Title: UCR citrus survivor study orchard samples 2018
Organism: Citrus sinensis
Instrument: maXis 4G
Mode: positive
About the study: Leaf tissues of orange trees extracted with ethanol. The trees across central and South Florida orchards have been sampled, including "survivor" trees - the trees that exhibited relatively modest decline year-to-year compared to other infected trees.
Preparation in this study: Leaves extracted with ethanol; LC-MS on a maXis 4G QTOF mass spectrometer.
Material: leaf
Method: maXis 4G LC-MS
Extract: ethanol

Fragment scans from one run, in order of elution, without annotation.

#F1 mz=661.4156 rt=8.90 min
peak(222.1109, 10)
peak(335.1248, 13)
peak(377.1982, 7)
peak(403.1894, 8)
peak(430.2685, 11)
peak(462.2661, 7)
peak(476.2718, 7)
peak(589.3627, 10)
peak(590.3621, 11)
peak(661.4180, 100)

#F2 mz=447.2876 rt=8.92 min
peak(98.9853, 35)
peak(145.0267, 8)
peak(155.0090, 69)
peak(169.1239, 11)
peak(177.0545, 24)
peak(183.0426, 100)
peak(199.1459, 10)
peak(229.0798, 11)
peak(426.1201, 9)
peak(447.2891, 57)

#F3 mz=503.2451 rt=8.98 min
peak(182.9778, 37)
peak(200.9825, 19)
peak(230.0912, 25)
peak(259.0953, 78)
peak(272.0801, 20)
peak(298.0398, 20)
peak(475.2195, 19)
peak(500.3400, 42)
peak(501.3762, 38)
peak(503.2523, 100)

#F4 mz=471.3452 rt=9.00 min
peak(109.1006, 11)
peak(159.0203, 8)
peak(168.1100, 9)
peak(229.0850, 12)
peak(340.2876, 13)
peak(381.2805, 11)
peak(440.7123, 10)
peak(457.3278, 9)
peak(469.1684, 9)
peak(471.3519, 100)

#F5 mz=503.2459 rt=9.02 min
peak(145.1040, 19)
peak(164.9632, 24)
peak(182.9771, 25)
peak(189.0617, 27)
peak(200.9867, 29)
peak(251.0703, 23)
peak(252.0756, 19)
peak(259.0844, 33)
peak(501.3626, 29)
peak(503.2482, 100)

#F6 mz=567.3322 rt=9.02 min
peak(91.0542, 8)
peak(178.0881, 6)
peak(311.1935, 8)
peak(321.1215, 7)
peak(337.1162, 7)
peak(509.2606, 13)
peak(564.3301, 10)
peak(564.8460, 8)
peak(565.3557, 12)
peak(567.3342, 100)

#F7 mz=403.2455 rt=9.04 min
peak(141.0199, 6)
peak(172.1151, 8)
peak(189.0738, 6)
peak(225.1416, 6)
peak(309.1747, 7)
peak(320.0892, 6)
peak(334.1227, 8)
peak(335.1257, 11)
peak(373.0943, 8)
peak(403.2465, 100)

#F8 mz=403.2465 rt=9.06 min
peak(119.0834, 28)
peak(123.1164, 15)
peak(272.0482, 15)
peak(282.0795, 15)
peak(287.0294, 17)
peak(335.1212, 28)
peak(336.1262, 22)
peak(401.1972, 28)
peak(401.2885, 21)
peak(403.2443, 100)

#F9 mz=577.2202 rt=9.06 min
peak(153.0019, 10)
peak(203.1939, 11)
peak(207.0794, 10)
peak(251.0693, 10)
peak(268.0435, 10)
peak(321.1483, 34)
peak(347.2602, 12)
peak(349.1429, 100)
peak(350.1490, 16)
peak(353.2649, 12)

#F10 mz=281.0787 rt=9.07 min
peak(83.0864, 8)
peak(111.1161, 7)
peak(180.1507, 7)
peak(198.9244, 6)
peak(217.1923, 6)
peak(232.9415, 6)
peak(253.0167, 6)
peak(260.0280, 6)
peak(276.9784, 6)
peak(281.0805, 100)

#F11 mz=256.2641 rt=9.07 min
peak(189.0551, 14)
peak(199.0771, 10)
peak(201.0537, 20)
peak(205.0493, 36)
peak(213.0549, 10)
peak(217.0509, 17)
peak(227.0708, 29)
peak(229.0496, 100)
peak(243.0658, 13)
peak(256.2643, 95)

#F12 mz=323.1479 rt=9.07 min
peak(211.0760, 16)
peak(239.0706, 41)
peak(241.0533, 17)
peak(243.0634, 18)
peak(255.0653, 27)
peak(271.0923, 14)
peak(281.0786, 54)
peak(297.1131, 28)
peak(299.0955, 15)
peak(323.1458, 100)

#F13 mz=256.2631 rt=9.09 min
peak(189.0535, 23)
peak(201.0553, 24)
peak(202.0309, 10)
peak(205.0483, 26)
peak(213.0553, 23)
peak(217.0501, 29)
peak(227.0714, 37)
peak(229.0489, 100)
peak(243.0647, 20)
peak(256.2643, 46)

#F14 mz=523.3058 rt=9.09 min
peak(177.0554, 6)
peak(183.0556, 5)
peak(229.0892, 6)
peak(265.0817, 20)
peak(267.1079, 10)
peak(281.0761, 11)
peak(295.1488, 7)
peak(520.8207, 6)
peak(521.3206, 9)
peak(523.3069, 100)

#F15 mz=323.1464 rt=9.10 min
peak(155.0867, 12)
peak(211.0748, 21)
peak(239.0743, 23)
peak(241.0477, 12)
peak(255.0631, 26)
peak(271.0974, 21)
peak(281.0788, 100)
peak(282.0830, 18)
peak(299.0880, 26)
peak(323.1471, 82)

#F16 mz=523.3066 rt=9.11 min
peak(229.0872, 12)
peak(265.0820, 35)
peak(266.0838, 15)
peak(267.0427, 19)
peak(267.1055, 30)
peak(281.0679, 12)
peak(291.1599, 13)
peak(521.2177, 13)
peak(521.3128, 11)
peak(523.3047, 100)

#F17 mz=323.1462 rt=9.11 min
peak(155.0847, 17)
peak(239.0718, 24)
peak(241.0473, 20)
peak(243.0632, 12)
peak(271.0937, 20)
peak(281.0792, 92)
peak(282.0816, 25)
peak(285.1086, 11)
peak(299.0864, 12)
peak(323.1457, 100)

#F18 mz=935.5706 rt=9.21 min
peak(166.0629, 13)
peak(297.1206, 14)
peak(331.2083, 13)
peak(369.2196, 13)
peak(408.2304, 14)
peak(550.5302, 13)
peak(609.3757, 16)
peak(660.2217, 14)
peak(932.6272, 19)
peak(935.5666, 100)

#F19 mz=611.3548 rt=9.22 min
peak(281.0793, 22)
peak(299.0884, 3)
peak(350.1426, 6)
peak(353.2654, 100)
peak(354.2682, 21)
peak(355.2745, 4)
peak(476.2237, 4)
peak(503.2458, 3)
peak(591.2544, 3)
peak(609.2650, 33)

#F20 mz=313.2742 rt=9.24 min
peak(83.0826, 7)
peak(95.0878, 10)
peak(191.0027, 9)
peak(200.0462, 7)
peak(215.0308, 7)
peak(225.0486, 11)
peak(239.2384, 14)
peak(257.2505, 7)
peak(299.0665, 7)
peak(313.2756, 100)

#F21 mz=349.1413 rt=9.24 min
peak(131.0012, 8)
peak(231.1441, 9)
peak(238.0859, 3)
peak(239.2340, 4)
peak(295.1949, 7)
peak(306.1650, 3)
peak(313.2044, 8)
peak(313.2719, 5)
peak(331.2146, 10)
peak(349.1439, 100)

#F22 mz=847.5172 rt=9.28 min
peak(411.3635, 4)
peak(419.0852, 2)
peak(509.2866, 2)
peak(530.9574, 2)
peak(613.3065, 3)
peak(763.8139, 2)
peak(775.4166, 2)
peak(843.5834, 3)
peak(845.5162, 2)
peak(847.5172, 100)

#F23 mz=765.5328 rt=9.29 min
peak(89.0559, 1)
peak(131.0830, 1)
peak(281.0752, 2)
peak(323.0579, 1)
peak(377.1504, 1)
peak(387.0819, 1)
peak(388.0899, 1)
peak(520.2828, 1)
peak(641.5612, 1)
peak(765.5330, 100)

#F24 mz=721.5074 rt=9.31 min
peak(149.1359, 1)
peak(229.0861, 1)
peak(542.3997, 1)
peak(609.2755, 1)
peak(718.5704, 1)
peak(721.5084, 100)

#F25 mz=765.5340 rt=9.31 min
peak(184.0718, 1)
peak(189.1827, 1)
peak(199.0933, 1)
peak(229.0883, 2)
peak(281.0802, 2)
peak(437.2051, 2)
peak(441.1177, 1)
peak(481.2844, 1)
peak(619.2842, 3)
peak(765.5340, 100)

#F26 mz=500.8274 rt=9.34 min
peak(293.6838, 2)
peak(317.2025, 2)
peak(345.7351, 1)
peak(373.7453, 3)
peak(387.7440, 2)
peak(401.7759, 2)
peak(430.2924, 2)
peak(486.8307, 3)
peak(487.3311, 2)
peak(500.8270, 100)

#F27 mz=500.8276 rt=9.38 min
peak(302.6903, 2)
peak(317.2071, 2)
peak(317.7045, 2)
peak(345.2350, 2)
peak(373.7411, 2)
peak(430.2879, 2)
peak(430.7838, 2)
peak(486.8293, 3)
peak(487.3313, 2)
peak(500.8272, 100)

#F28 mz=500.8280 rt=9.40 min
peak(289.1948, 4)
peak(296.1779, 5)
peak(317.2089, 4)
peak(353.7055, 4)
peak(354.2440, 4)
peak(373.7612, 4)
peak(374.2420, 5)
peak(430.7904, 5)
peak(498.3852, 5)
peak(500.8265, 100)

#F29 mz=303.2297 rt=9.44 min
peak(81.0716, 9)
peak(146.0578, 8)
peak(163.0794, 9)
peak(181.0819, 8)
peak(229.0845, 14)
peak(238.0333, 7)
peak(244.0598, 10)
peak(259.1549, 9)
peak(290.0791, 25)
peak(303.2314, 100)

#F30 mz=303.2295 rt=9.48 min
peak(83.0801, 6)
peak(141.0939, 4)
peak(149.0244, 6)
peak(177.0438, 5)
peak(229.0779, 5)
peak(264.0465, 6)
peak(266.0642, 5)
peak(269.1374, 5)
peak(290.0726, 17)
peak(303.2341, 100)

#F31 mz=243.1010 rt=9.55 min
peak(131.0510, 42)
peak(159.9187, 18)
peak(173.0618, 27)
peak(175.0272, 19)
peak(189.0547, 100)
peak(200.0440, 23)
peak(201.0507, 25)
peak(211.0765, 30)
peak(238.0384, 14)
peak(243.0993, 60)

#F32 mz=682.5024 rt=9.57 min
peak(119.0855, 17)
peak(147.1142, 13)
peak(161.1311, 22)
peak(187.1530, 15)
peak(199.1480, 15)
peak(239.1813, 15)
peak(295.2354, 26)
peak(396.0621, 11)
peak(620.3204, 19)
peak(682.5094, 100)

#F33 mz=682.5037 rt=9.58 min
peak(128.9494, 8)
peak(181.0848, 12)
peak(217.1533, 9)
peak(249.1175, 9)
peak(259.0978, 12)
peak(356.2340, 9)
peak(510.3558, 14)
peak(679.3151, 12)
peak(679.9711, 10)
peak(682.4994, 100)

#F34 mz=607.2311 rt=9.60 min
peak(310.1037, 4)
peak(338.0956, 3)
peak(349.1419, 100)
peak(350.1433, 25)
peak(377.3045, 5)
peak(411.3615, 4)
peak(549.2479, 4)
peak(591.2523, 5)
peak(605.2302, 4)
peak(605.2674, 10)

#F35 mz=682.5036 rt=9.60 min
peak(123.0422, 14)
peak(123.1185, 14)
peak(159.1137, 27)
peak(187.1470, 13)
peak(189.1643, 15)
peak(510.3537, 13)
peak(532.2968, 14)
peak(679.3307, 20)
peak(679.4172, 14)
peak(682.4993, 100)

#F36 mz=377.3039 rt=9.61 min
peak(123.1174, 16)
peak(170.1049, 17)
peak(193.0981, 17)
peak(194.0952, 22)
peak(263.1243, 20)
peak(309.0969, 18)
peak(313.1515, 35)
peak(319.1979, 18)
peak(321.2434, 26)
peak(377.3048, 100)

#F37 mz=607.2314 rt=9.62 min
peak(243.1718, 5)
peak(281.0831, 6)
peak(338.1050, 5)
peak(346.2415, 14)
peak(349.1407, 100)
peak(350.1448, 22)
peak(386.1066, 5)
peak(463.2088, 4)
peak(591.2661, 5)
peak(605.4409, 5)

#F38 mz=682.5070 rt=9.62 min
peak(121.1024, 15)
peak(172.1169, 11)
peak(187.1473, 11)
peak(198.1105, 10)
peak(251.1877, 12)
peak(381.1881, 14)
peak(509.3198, 13)
peak(620.3191, 13)
peak(679.3453, 13)
peak(682.4973, 100)

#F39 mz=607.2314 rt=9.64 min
peak(259.1013, 5)
peak(339.1068, 6)
peak(345.2451, 7)
peak(346.2404, 6)
peak(349.1407, 100)
peak(350.1446, 30)
peak(351.1467, 4)
peak(590.2615, 4)
peak(591.2690, 3)
peak(604.4429, 5)

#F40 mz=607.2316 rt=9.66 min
peak(243.1780, 5)
peak(310.1069, 5)
peak(338.1058, 8)
peak(340.1196, 7)
peak(345.2330, 6)
peak(349.1408, 100)
peak(350.1469, 21)
peak(351.1569, 6)
peak(493.2832, 5)
peak(605.4193, 5)

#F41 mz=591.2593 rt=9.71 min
peak(430.2108, 5)
peak(445.2349, 8)
peak(473.2296, 6)
peak(474.2376, 5)
peak(487.2522, 17)
peak(488.2496, 6)
peak(531.2327, 6)
peak(532.2429, 9)
peak(533.2464, 4)
peak(591.2603, 100)

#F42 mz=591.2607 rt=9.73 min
peak(444.2310, 3)
peak(445.2357, 4)
peak(459.2155, 4)
peak(473.2314, 4)
peak(474.2422, 4)
peak(487.2490, 14)
peak(488.2524, 4)
peak(531.2420, 6)
peak(532.2463, 5)
peak(591.2610, 100)

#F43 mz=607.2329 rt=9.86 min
peak(85.1020, 5)
peak(346.2452, 8)
peak(347.2473, 6)
peak(349.1428, 100)
peak(350.1448, 27)
peak(351.1420, 5)
peak(444.1855, 5)
peak(529.2227, 7)
peak(573.2119, 7)
peak(605.2357, 23)

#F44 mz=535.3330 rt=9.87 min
peak(175.0815, 7)
peak(181.0861, 13)
peak(196.1131, 20)
peak(197.1177, 6)
peak(234.2383, 6)
peak(252.1759, 100)
peak(253.1764, 19)
peak(281.0788, 77)
peak(282.2783, 9)
peak(299.0877, 16)

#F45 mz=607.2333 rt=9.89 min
peak(139.0044, 6)
peak(243.1676, 8)
peak(346.2442, 8)
peak(347.2636, 9)
peak(349.1398, 100)
peak(350.1451, 28)
peak(460.2242, 7)
peak(527.2082, 6)
peak(550.2563, 7)
peak(605.2385, 37)

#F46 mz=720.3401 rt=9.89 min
peak(545.2531, 12)
peak(560.2675, 15)
peak(561.2640, 12)
peak(594.3734, 26)
peak(619.3019, 16)
peak(633.3187, 12)
peak(661.3251, 75)
peak(662.3301, 37)
peak(716.9724, 12)
peak(720.3409, 100)

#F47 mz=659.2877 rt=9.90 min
peak(331.2220, 7)
peak(335.1256, 5)
peak(349.1145, 5)
peak(403.1974, 6)
peak(404.1965, 5)
peak(423.2159, 5)
peak(495.2400, 5)
peak(611.2561, 8)
peak(657.3893, 5)
peak(659.2929, 100)

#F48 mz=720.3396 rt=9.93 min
peak(518.2497, 10)
peak(545.2406, 17)
peak(560.2705, 24)
peak(561.2621, 19)
peak(633.3209, 13)
peak(646.3117, 10)
peak(661.3312, 97)
peak(662.3309, 32)
peak(663.3359, 16)
peak(720.3428, 100)

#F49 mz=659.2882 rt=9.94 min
peak(229.0895, 8)
peak(295.1962, 10)
peak(302.2144, 7)
peak(331.2194, 8)
peak(334.1159, 9)
peak(335.1272, 11)
peak(403.1937, 21)
peak(657.2714, 11)
peak(657.4214, 13)
peak(659.2899, 100)

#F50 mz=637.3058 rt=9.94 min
peak(295.1918, 61)
peak(313.2056, 47)
peak(314.2046, 26)
peak(331.2177, 98)
peak(332.2150, 21)
peak(552.4399, 28)
peak(581.2397, 41)
peak(582.2384, 22)
peak(635.2829, 19)
peak(637.3030, 100)

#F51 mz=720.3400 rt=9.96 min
peak(517.2490, 12)
peak(545.2381, 19)
peak(560.2705, 16)
peak(561.2648, 16)
peak(633.3289, 12)
peak(646.2966, 10)
peak(661.3261, 96)
peak(662.3285, 33)
peak(663.3347, 9)
peak(720.3387, 100)

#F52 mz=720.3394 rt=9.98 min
peak(446.1967, 9)
peak(517.2487, 17)
peak(545.2363, 19)
peak(560.2591, 24)
peak(562.2726, 9)
peak(646.3036, 19)
peak(661.3282, 90)
peak(662.3303, 40)
peak(663.3383, 12)
peak(720.3392, 100)

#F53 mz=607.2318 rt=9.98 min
peak(243.1752, 9)
peak(281.0784, 14)
peak(346.2373, 7)
peak(349.1405, 100)
peak(350.1417, 21)
peak(474.2374, 10)
peak(532.2338, 7)
peak(533.2554, 8)
peak(605.2802, 61)
peak(605.4097, 8)

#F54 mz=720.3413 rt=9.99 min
peak(517.2494, 12)
peak(545.2383, 12)
peak(546.2461, 9)
peak(560.2595, 8)
peak(646.3036, 15)
peak(647.3093, 12)
peak(661.3279, 86)
peak(662.3307, 43)
peak(663.3313, 10)
peak(720.3438, 100)

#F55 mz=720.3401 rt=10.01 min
peak(545.2442, 19)
peak(560.2680, 35)
peak(561.2668, 15)
peak(618.2741, 13)
peak(633.3184, 13)
peak(646.2993, 17)
peak(661.3255, 87)
peak(662.3320, 56)
peak(663.3340, 13)
peak(720.3362, 100)

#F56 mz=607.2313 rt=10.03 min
peak(281.0822, 4)
peak(285.1266, 4)
peak(305.1276, 4)
peak(346.2430, 8)
peak(349.1417, 100)
peak(350.1447, 24)
peak(367.1430, 3)
peak(386.0894, 3)
peak(605.2713, 10)
peak(605.3661, 3)

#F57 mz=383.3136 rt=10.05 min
peak(203.0294, 5)
peak(214.0614, 5)
peak(215.0386, 6)
peak(230.0522, 5)
peak(257.0827, 10)
peak(271.0952, 16)
peak(313.1443, 33)
peak(314.1551, 4)
peak(381.1959, 8)
peak(383.3117, 100)

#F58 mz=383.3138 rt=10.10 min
peak(137.0582, 2)
peak(201.0553, 2)
peak(245.0792, 2)
peak(257.0836, 3)
peak(271.1032, 4)
peak(313.1463, 16)
peak(314.1468, 2)
peak(315.1499, 2)
peak(381.3011, 6)
peak(383.3138, 100)

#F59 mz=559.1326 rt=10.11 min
peak(179.1045, 3)
peak(223.0623, 7)
peak(225.0427, 4)
peak(335.2889, 4)
peak(373.0984, 4)
peak(374.1090, 4)
peak(393.1821, 4)
peak(445.0595, 3)
peak(557.2983, 4)
peak(559.1325, 100)

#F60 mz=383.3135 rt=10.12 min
peak(223.0983, 7)
peak(238.0909, 6)
peak(257.0782, 18)
peak(271.0943, 8)
peak(313.1440, 38)
peak(314.1414, 6)
peak(340.2192, 7)
peak(381.2087, 15)
peak(381.2968, 31)
peak(383.3153, 100)

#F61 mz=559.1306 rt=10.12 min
peak(95.0893, 9)
peak(139.0699, 13)
peak(172.9670, 9)
peak(184.8858, 9)
peak(271.1204, 10)
peak(303.1604, 10)
peak(357.0579, 10)
peak(557.3835, 13)
peak(557.4157, 15)
peak(559.1328, 100)

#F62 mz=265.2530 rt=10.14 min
peak(111.0788, 21)
peak(111.1176, 17)
peak(121.0968, 24)
peak(123.1177, 30)
peak(135.1156, 34)
peak(149.1388, 20)
peak(151.1535, 16)
peak(156.1462, 13)
peak(247.2386, 25)
peak(265.2565, 100)

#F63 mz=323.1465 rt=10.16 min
peak(239.0697, 23)
peak(241.0468, 41)
peak(255.0655, 17)
peak(271.0966, 20)
peak(281.0790, 100)
peak(282.0826, 16)
peak(284.2940, 33)
peak(297.1127, 21)
peak(299.0900, 23)
peak(323.1507, 69)

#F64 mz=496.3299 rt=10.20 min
peak(85.0641, 11)
peak(150.0932, 15)
peak(223.0799, 11)
peak(265.0926, 15)
peak(283.0833, 12)
peak(289.2111, 11)
peak(333.0738, 11)
peak(373.7221, 16)
peak(483.3595, 11)
peak(496.3256, 100)

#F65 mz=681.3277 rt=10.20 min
peak(225.1393, 14)
peak(446.2075, 11)
peak(459.2138, 13)
peak(575.2642, 100)
peak(576.2755, 18)
peak(635.2855, 78)
peak(636.2878, 28)
peak(637.3008, 12)
peak(679.4937, 17)
peak(681.3239, 22)

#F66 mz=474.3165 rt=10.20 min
peak(150.0880, 6)
peak(191.1040, 6)
peak(234.2301, 7)
peak(251.0633, 11)
peak(283.1198, 11)
peak(309.2818, 6)
peak(351.1970, 5)
peak(397.1602, 6)
peak(455.3575, 8)
peak(474.3143, 100)

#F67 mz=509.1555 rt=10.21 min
peak(155.0878, 9)
peak(251.0659, 46)
peak(258.0861, 9)
peak(269.0802, 10)
peak(281.0792, 100)
peak(282.0854, 37)
peak(299.0923, 31)
peak(420.2026, 9)
peak(492.1010, 12)
peak(507.3711, 9)

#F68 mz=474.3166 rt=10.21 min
peak(85.1048, 8)
peak(134.0332, 6)
peak(135.1156, 6)
peak(267.1198, 6)
peak(317.2229, 6)
peak(377.2368, 6)
peak(405.2406, 7)
peak(471.3226, 10)
peak(472.7605, 6)
peak(474.3154, 100)

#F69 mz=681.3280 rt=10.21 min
peak(487.2054, 32)
peak(531.2761, 29)
peak(575.2720, 79)
peak(576.2637, 42)
peak(577.2819, 22)
peak(635.2960, 100)
peak(636.2883, 50)
peak(649.3001, 24)
peak(650.3007, 33)
peak(681.3223, 26)

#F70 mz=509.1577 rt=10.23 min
peak(229.0858, 13)
peak(251.0702, 59)
peak(252.0695, 14)
peak(256.2662, 13)
peak(269.0784, 12)
peak(281.0762, 100)
peak(282.0840, 23)
peak(299.0897, 35)
peak(418.7498, 15)
peak(506.3663, 27)

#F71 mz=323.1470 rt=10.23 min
peak(155.0890, 20)
peak(227.0673, 33)
peak(239.0704, 39)
peak(255.0652, 19)
peak(271.0981, 21)
peak(281.0783, 100)
peak(282.0840, 26)
peak(285.1094, 20)
peak(297.1088, 30)
peak(323.1474, 74)

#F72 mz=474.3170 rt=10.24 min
peak(150.0904, 35)
peak(151.0762, 19)
peak(229.0861, 26)
peak(251.0467, 20)
peak(321.6960, 20)
peak(343.1144, 20)
peak(450.2907, 22)
peak(471.3132, 25)
peak(471.3412, 43)
peak(474.3166, 100)

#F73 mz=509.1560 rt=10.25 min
peak(209.1118, 13)
peak(251.0722, 33)
peak(252.0721, 37)
peak(259.0981, 20)
peak(281.0817, 100)
peak(299.0928, 18)
peak(325.1577, 13)
peak(337.1671, 14)
peak(465.2586, 15)
peak(507.3354, 28)

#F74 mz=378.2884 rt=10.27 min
peak(112.0270, 10)
peak(131.0039, 10)
peak(259.0938, 9)
peak(267.2662, 18)
peak(313.1452, 39)
peak(323.2269, 14)
peak(341.2422, 25)
peak(343.2428, 9)
peak(359.2531, 11)
peak(378.2899, 100)

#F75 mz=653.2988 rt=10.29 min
peak(392.2030, 11)
peak(503.2460, 20)
peak(504.2497, 9)
peak(521.2516, 13)
peak(522.2493, 10)
peak(565.2435, 98)
peak(566.2529, 52)
peak(567.2631, 11)
peak(651.4531, 9)
peak(653.3012, 100)

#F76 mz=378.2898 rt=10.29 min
peak(223.0521, 13)
peak(259.0893, 13)
peak(297.1098, 11)
peak(313.1494, 31)
peak(314.1414, 12)
peak(323.2229, 13)
peak(341.2350, 14)
peak(342.2414, 11)
peak(359.2478, 18)
peak(378.2892, 100)

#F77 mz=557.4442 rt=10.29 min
peak(112.0270, 9)
peak(131.0021, 7)
peak(223.0457, 6)
peak(254.1649, 9)
peak(341.2407, 7)
peak(359.2515, 13)
peak(378.2912, 100)
peak(378.7894, 63)
peak(398.8134, 6)
peak(555.2968, 6)

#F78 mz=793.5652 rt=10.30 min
peak(80.9473, 2)
peak(201.0507, 1)
peak(341.2352, 1)
peak(359.2521, 1)
peak(437.1851, 1)
peak(438.1857, 1)
peak(439.3539, 1)
peak(528.3052, 1)
peak(790.5028, 1)
peak(793.5649, 100)

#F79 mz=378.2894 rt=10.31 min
peak(131.0031, 18)
peak(151.0983, 16)
peak(168.0674, 16)
peak(173.0590, 21)
peak(191.0282, 18)
peak(257.0841, 30)
peak(313.1484, 66)
peak(314.1483, 39)
peak(359.2559, 21)
peak(378.2918, 100)

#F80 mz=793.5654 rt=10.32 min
peak(155.0641, 3)
peak(167.1457, 2)
peak(297.1550, 2)
peak(312.2307, 2)
peak(438.2125, 3)
peak(466.3407, 2)
peak(526.6056, 2)
peak(631.4286, 2)
peak(791.5165, 3)
peak(793.5665, 100)

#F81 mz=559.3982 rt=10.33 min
peak(186.1667, 15)
peak(195.0989, 17)
peak(267.1319, 16)
peak(279.0761, 16)
peak(281.1416, 16)
peak(290.9026, 15)
peak(332.2918, 57)
peak(401.1261, 16)
peak(530.3213, 15)
peak(559.3995, 100)

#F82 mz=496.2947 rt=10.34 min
peak(137.1329, 8)
peak(183.0990, 13)
peak(183.2129, 7)
peak(267.0965, 9)
peak(308.1208, 7)
peak(381.3219, 10)
peak(453.3321, 9)
peak(456.2010, 7)
peak(493.3486, 9)
peak(496.2964, 100)

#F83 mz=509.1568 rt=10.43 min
peak(135.0434, 7)
peak(251.0666, 27)
peak(252.0733, 12)
peak(269.0824, 12)
peak(281.0807, 100)
peak(282.0844, 21)
peak(299.0885, 21)
peak(507.1795, 15)
peak(507.2304, 8)
peak(507.3728, 9)

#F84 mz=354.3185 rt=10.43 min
peak(83.0832, 19)
peak(99.0576, 14)
peak(131.0852, 15)
peak(135.0778, 16)
peak(155.1033, 14)
peak(265.1424, 14)
peak(277.1105, 15)
peak(331.3005, 100)
peak(349.3085, 22)
peak(352.1414, 15)

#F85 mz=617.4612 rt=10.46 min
peak(123.1163, 2)
peak(219.1002, 2)
peak(255.0927, 2)
peak(312.1451, 2)
peak(323.1830, 3)
peak(491.3750, 3)
peak(540.0095, 3)
peak(615.3121, 2)
peak(615.3912, 3)
peak(617.4599, 100)

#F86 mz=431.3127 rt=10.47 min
peak(135.9698, 12)
peak(151.0759, 17)
peak(161.1037, 13)
peak(165.0201, 16)
peak(179.0676, 14)
peak(334.8086, 14)
peak(357.6767, 17)
peak(380.3344, 16)
peak(385.1310, 15)
peak(431.3182, 100)

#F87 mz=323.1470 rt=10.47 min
peak(241.0476, 63)
peak(255.0658, 22)
peak(259.0992, 24)
peak(271.0948, 41)
peak(281.0797, 100)
peak(282.0800, 49)
peak(297.1104, 27)
peak(299.0907, 26)
peak(321.1408, 23)
peak(323.1477, 90)

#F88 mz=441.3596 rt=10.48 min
peak(121.0345, 5)
peak(137.0996, 8)
peak(175.1532, 6)
peak(177.0275, 6)
peak(177.1624, 5)
peak(299.0137, 6)
peak(390.0300, 5)
peak(439.1847, 8)
peak(439.3419, 5)
peak(441.3597, 100)

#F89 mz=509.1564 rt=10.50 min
peak(89.0585, 38)
peak(133.0857, 18)
peak(142.1768, 11)
peak(177.1123, 22)
peak(205.1970, 11)
peak(251.0712, 50)
peak(251.1249, 14)
peak(271.0924, 14)
peak(281.0802, 100)
peak(282.0750, 12)

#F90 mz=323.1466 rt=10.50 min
peak(211.0791, 42)
peak(213.0565, 37)
peak(239.0672, 32)
peak(241.0480, 23)
peak(271.1021, 63)
peak(281.0795, 100)
peak(282.0842, 55)
peak(297.1065, 33)
peak(299.0901, 43)
peak(323.1467, 72)

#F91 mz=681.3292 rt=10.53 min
peak(350.1328, 28)
peak(554.5035, 30)
peak(575.2598, 53)
peak(576.2696, 44)
peak(635.2881, 100)
peak(636.2910, 64)
peak(678.4785, 30)
peak(679.4451, 45)
peak(679.5000, 43)
peak(681.3349, 47)

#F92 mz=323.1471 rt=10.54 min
peak(225.0937, 27)
peak(229.0482, 29)
peak(239.0700, 44)
peak(241.0514, 70)
peak(255.0616, 31)
peak(271.0986, 28)
peak(281.0800, 100)
peak(285.1129, 49)
peak(297.1123, 46)
peak(323.1440, 78)

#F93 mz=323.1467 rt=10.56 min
peak(155.0845, 14)
peak(201.0539, 16)
peak(213.0521, 19)
peak(239.0704, 28)
peak(241.0499, 33)
peak(255.0609, 37)
peak(271.1009, 19)
peak(281.0771, 84)
peak(300.2019, 12)
peak(323.1464, 100)

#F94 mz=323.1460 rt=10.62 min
peak(185.0610, 23)
peak(219.0165, 14)
peak(239.0688, 23)
peak(241.0466, 24)
peak(259.0911, 19)
peak(271.0979, 22)
peak(281.0770, 90)
peak(311.1313, 16)
peak(321.1407, 15)
peak(323.1454, 100)

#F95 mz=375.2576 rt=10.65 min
peak(95.0856, 5)
peak(118.0589, 4)
peak(143.0163, 100)
peak(144.0189, 9)
peak(189.0580, 22)
peak(207.0600, 5)
peak(321.3330, 4)
peak(329.2144, 11)
peak(330.2274, 6)
peak(375.2559, 6)

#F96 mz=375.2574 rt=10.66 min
peak(143.0175, 100)
peak(145.0143, 10)
peak(161.0284, 4)
peak(162.0703, 4)
peak(171.1168, 5)
peak(189.0558, 18)
peak(201.0582, 5)
peak(207.0697, 5)
peak(329.2142, 8)
peak(335.1422, 5)

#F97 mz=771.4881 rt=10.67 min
peak(123.0419, 11)
peak(129.0675, 9)
peak(203.1810, 9)
peak(215.0170, 9)
peak(397.2423, 100)
peak(398.2390, 19)
peak(399.2345, 15)
peak(441.3659, 11)
peak(769.5414, 8)
peak(771.4961, 9)

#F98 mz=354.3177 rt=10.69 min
peak(77.0046, 17)
peak(111.1150, 15)
peak(117.0747, 17)
peak(131.0876, 17)
peak(147.0860, 22)
peak(313.3008, 25)
peak(331.0512, 15)
peak(331.3047, 47)
peak(339.1832, 14)
peak(354.3127, 100)

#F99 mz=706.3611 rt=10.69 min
peak(385.2308, 16)
peak(461.2270, 15)
peak(531.2655, 24)
peak(546.2762, 23)
peak(632.3200, 23)
peak(647.3477, 100)
peak(648.3431, 30)
peak(649.3455, 17)
peak(703.4871, 16)
peak(706.3633, 88)

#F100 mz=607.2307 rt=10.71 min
peak(177.0558, 14)
peak(281.0787, 11)
peak(283.1149, 9)
peak(301.0725, 9)
peak(338.1543, 9)
peak(349.1420, 100)
peak(350.1439, 17)
peak(353.3026, 8)
peak(369.2114, 11)
peak(422.1872, 7)

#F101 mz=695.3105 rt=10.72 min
peak(81.0701, 27)
peak(241.1949, 32)
peak(313.2684, 27)
peak(439.2496, 34)
peak(507.2352, 28)
peak(517.2193, 24)
peak(535.2736, 24)
peak(571.4807, 54)
peak(636.2897, 38)
peak(695.3031, 100)

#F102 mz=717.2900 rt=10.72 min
peak(81.0696, 26)
peak(87.0430, 16)
peak(282.2834, 25)
peak(390.3206, 14)
peak(612.2358, 19)
peak(629.2714, 26)
peak(630.2824, 30)
peak(633.4670, 15)
peak(669.2282, 16)
peak(717.2888, 100)

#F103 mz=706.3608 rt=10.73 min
peak(137.0592, 14)
peak(321.2090, 10)
peak(453.2500, 10)
peak(531.2658, 21)
peak(532.2758, 11)
peak(546.2860, 9)
peak(618.3408, 9)
peak(647.3486, 100)
peak(648.3442, 23)
peak(706.3614, 90)

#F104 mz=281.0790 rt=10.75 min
peak(95.0899, 17)
peak(195.1725, 17)
peak(198.1756, 14)
peak(201.0763, 13)
peak(235.1153, 13)
peak(235.2474, 13)
peak(259.9012, 13)
peak(261.8808, 14)
peak(266.2107, 16)
peak(281.0794, 100)

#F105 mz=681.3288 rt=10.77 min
peak(177.0925, 30)
peak(251.0786, 29)
peak(487.2184, 28)
peak(537.5027, 48)
peak(575.2639, 62)
peak(603.2590, 29)
peak(635.2899, 100)
peak(636.2950, 55)
peak(678.4744, 29)
peak(679.3136, 38)

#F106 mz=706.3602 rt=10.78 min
peak(137.0569, 15)
peak(431.2000, 12)
peak(481.3757, 16)
peak(546.2820, 25)
peak(589.4460, 100)
peak(647.3490, 17)
peak(703.4600, 13)
peak(703.5095, 14)
peak(704.4815, 16)
peak(706.3621, 70)

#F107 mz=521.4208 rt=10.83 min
peak(97.0657, 7)
peak(105.0698, 7)
peak(162.0760, 7)
peak(185.1608, 7)
peak(260.0950, 8)
peak(265.0800, 12)
peak(273.1970, 6)
peak(298.3442, 7)
peak(519.3508, 10)
peak(521.4236, 100)

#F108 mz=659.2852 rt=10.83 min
peak(243.0694, 6)
peak(335.1317, 6)
peak(337.2393, 5)
peak(403.1631, 5)
peak(499.2026, 10)
peak(599.2646, 12)
peak(600.2621, 10)
peak(627.2513, 13)
peak(657.2522, 8)
peak(659.2868, 100)

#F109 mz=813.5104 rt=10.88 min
peak(184.0742, 8)
peak(202.1324, 7)
peak(431.1929, 8)
peak(437.1852, 8)
peak(519.2895, 13)
peak(520.2996, 11)
peak(535.2801, 15)
peak(539.3618, 7)
peak(811.4115, 7)
peak(813.5118, 100)

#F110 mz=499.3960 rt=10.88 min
peak(177.0828, 6)
peak(194.1267, 7)
peak(237.1016, 7)
peak(238.1117, 7)
peak(260.1141, 7)
peak(265.1075, 10)
peak(293.1404, 7)
peak(333.2751, 7)
peak(497.2809, 11)
peak(499.3957, 100)

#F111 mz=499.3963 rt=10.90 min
peak(133.1041, 5)
peak(171.0571, 4)
peak(225.1119, 4)
peak(267.1249, 4)
peak(267.1762, 4)
peak(367.1787, 4)
peak(456.3530, 4)
peak(497.1729, 4)
peak(497.2533, 8)
peak(499.3965, 100)

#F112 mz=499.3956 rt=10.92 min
peak(123.0426, 8)
peak(163.0709, 4)
peak(237.1127, 3)
peak(251.1169, 5)
peak(264.1342, 4)
peak(323.1339, 3)
peak(496.8320, 4)
peak(497.2372, 5)
peak(497.4001, 5)
peak(499.3943, 100)

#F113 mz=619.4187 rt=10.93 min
peak(109.0747, 9)
peak(197.0781, 9)
peak(259.0879, 9)
peak(307.1509, 21)
peak(363.1772, 17)
peak(421.1686, 9)
peak(601.5515, 9)
peak(616.4567, 18)
peak(617.4377, 18)
peak(619.4144, 100)

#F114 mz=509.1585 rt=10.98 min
peak(229.0874, 12)
peak(249.1825, 10)
peak(251.0699, 49)
peak(277.1234, 11)
peak(281.0789, 100)
peak(282.0803, 12)
peak(299.0869, 12)
peak(461.2074, 12)
peak(507.2623, 12)
peak(507.3355, 25)

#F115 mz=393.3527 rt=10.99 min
peak(83.0848, 100)
peak(85.1003, 16)
peak(119.0845, 16)
peak(133.1028, 14)
peak(201.1639, 18)
peak(253.2016, 14)
peak(279.3082, 14)
peak(295.2429, 21)
peak(349.1397, 14)
peak(393.3566, 53)

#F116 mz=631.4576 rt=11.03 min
peak(137.0594, 63)
peak(223.0635, 39)
peak(231.1708, 25)
peak(277.1811, 100)
peak(278.1836, 23)
peak(337.2713, 46)
peak(351.2178, 47)
peak(371.1003, 25)
peak(613.4425, 86)
peak(631.4588, 93)

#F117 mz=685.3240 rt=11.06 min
peak(509.2566, 17)
peak(525.2808, 16)
peak(526.2911, 10)
peak(552.2758, 14)
peak(612.2988, 10)
peak(639.2849, 100)
peak(640.2850, 39)
peak(641.3347, 37)
peak(642.3303, 23)
peak(685.3231, 65)

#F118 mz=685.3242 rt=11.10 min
peak(509.2550, 34)
peak(524.2716, 31)
peak(525.2838, 61)
peak(551.2603, 44)
peak(552.2662, 31)
peak(611.2894, 28)
peak(639.2811, 82)
peak(640.2866, 55)
peak(641.3311, 63)
peak(685.3260, 100)
